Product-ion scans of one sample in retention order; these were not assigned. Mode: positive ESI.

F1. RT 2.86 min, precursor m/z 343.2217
152.061: 47
153.067: 12
165.069: 36
166.076: 20
167.084: 17
228.092: 14
233.035: 16
247.051: 34
265.062: 15
341.095: 100

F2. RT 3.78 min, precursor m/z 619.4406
351.960: 8
393.971: 9
415.970: 10
455.987: 9
475.997: 14
477.989: 32
540.006: 78
541.010: 8
558.015: 26
619.441: 100

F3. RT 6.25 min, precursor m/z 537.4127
177.084: 3
193.082: 4
195.097: 4
223.080: 4
237.107: 3
251.095: 4
293.099: 3
534.394: 4
535.396: 3
537.412: 100

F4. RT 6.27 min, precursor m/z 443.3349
177.084: 5
197.076: 7
223.096: 6
237.108: 5
366.377: 15
367.377: 6
441.243: 5
443.335: 100

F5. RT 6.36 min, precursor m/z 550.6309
181.085: 2
193.084: 3
223.094: 3
236.101: 3
239.128: 2
251.123: 3
547.408: 3
548.424: 3
548.504: 3
550.631: 100

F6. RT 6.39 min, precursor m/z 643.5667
191.066: 6
195.097: 7
223.093: 6
237.110: 7
304.264: 6
369.188: 6
601.514: 7
641.308: 5
641.487: 7
643.566: 100

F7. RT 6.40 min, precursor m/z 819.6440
179.069: 6
221.155: 4
225.053: 5
295.159: 5
329.154: 4
351.174: 5
381.187: 5
551.410: 5
817.614: 4
819.649: 100

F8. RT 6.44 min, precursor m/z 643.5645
181.082: 3
195.100: 3
197.076: 3
253.106: 5
323.140: 3
377.228: 3
381.195: 3
571.433: 3
585.484: 4
643.564: 100

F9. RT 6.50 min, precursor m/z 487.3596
181.086: 5
209.082: 5
255.124: 4
267.117: 5
485.397: 5
487.361: 100

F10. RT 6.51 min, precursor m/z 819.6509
195.101: 8
237.110: 10
253.113: 6
281.095: 5
370.192: 7
443.224: 6
663.544: 5
817.686: 5
819.646: 100

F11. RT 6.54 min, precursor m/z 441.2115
180.076: 44
181.082: 50
193.081: 50
195.099: 51
209.080: 69
223.095: 50
237.110: 100
251.126: 42
267.116: 35
439.230: 43

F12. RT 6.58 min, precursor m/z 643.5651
181.082: 1
195.099: 1
237.114: 1
281.135: 1
323.143: 1
329.159: 1
601.513: 2
602.519: 1
641.519: 2
643.564: 100

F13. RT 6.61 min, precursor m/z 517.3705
195.097: 6
197.079: 6
209.078: 9
515.316: 8
515.443: 12
517.373: 100

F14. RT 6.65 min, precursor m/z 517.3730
183.062: 6
515.349: 7
515.397: 6
515.452: 6
517.374: 100

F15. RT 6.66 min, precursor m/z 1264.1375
643.566: 100
644.570: 47
645.573: 11
646.569: 2

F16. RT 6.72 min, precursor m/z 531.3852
181.084: 3
209.075: 4
237.111: 3
383.290: 22
497.363: 6
529.373: 9
529.459: 7
531.385: 100

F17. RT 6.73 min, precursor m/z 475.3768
179.068: 5
473.345: 100
475.378: 59

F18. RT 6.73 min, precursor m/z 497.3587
159.040: 14
179.068: 4
209.079: 4
237.113: 6
253.111: 4
383.291: 100
384.295: 25
494.569: 18
495.567: 10
497.358: 10

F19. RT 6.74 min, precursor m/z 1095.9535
475.375: 6
643.565: 100
644.569: 41
645.571: 10

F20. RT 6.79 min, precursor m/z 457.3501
169.081: 6
181.084: 9
237.108: 6
267.118: 5
455.242: 6
457.351: 100

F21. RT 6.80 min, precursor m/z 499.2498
181.085: 100
195.098: 73
209.081: 61
235.129: 74
237.111: 52
253.100: 82
267.117: 63
281.149: 53
295.155: 84
311.147: 51

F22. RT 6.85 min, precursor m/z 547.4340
211.093: 6
447.267: 7
545.401: 100

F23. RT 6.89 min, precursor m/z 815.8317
209.078: 2
408.421: 100
409.422: 28
410.429: 5
643.565: 3
644.572: 3
813.679: 3

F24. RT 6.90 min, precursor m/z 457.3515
178.097: 5
195.098: 6
455.319: 5
457.349: 100

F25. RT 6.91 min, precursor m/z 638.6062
197.077: 25
237.111: 35
283.265: 29
321.173: 28
321.319: 100
322.316: 43
543.512: 27
561.527: 76
562.527: 27
635.469: 51

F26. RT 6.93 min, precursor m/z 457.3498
167.062: 5
181.086: 11
183.061: 7
457.351: 100

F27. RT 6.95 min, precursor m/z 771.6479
195.097: 3
209.082: 4
311.147: 3
369.198: 3
601.511: 14
602.520: 7
615.530: 7
643.549: 4
769.589: 3
771.646: 100

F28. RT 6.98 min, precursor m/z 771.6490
181.081: 4
253.104: 3
267.124: 3
601.516: 12
602.515: 5
615.534: 10
643.561: 5
769.627: 4
771.648: 100

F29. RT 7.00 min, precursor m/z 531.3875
197.077: 4
529.381: 3
529.456: 3
531.388: 100

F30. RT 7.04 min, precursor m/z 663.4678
279.120: 5
311.295: 5
324.327: 20
325.329: 8
347.180: 5
661.447: 8
661.489: 7
663.466: 100

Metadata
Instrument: maXis
Method: LC-MS/MS, maXis Q-ToF, positive mode
Material: synthetic acyl ester mixture with fatty acid C22:1
Run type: standard
Dataset: Synthetic mixtures of acyl esters
Keywords: acyl esters, lipid
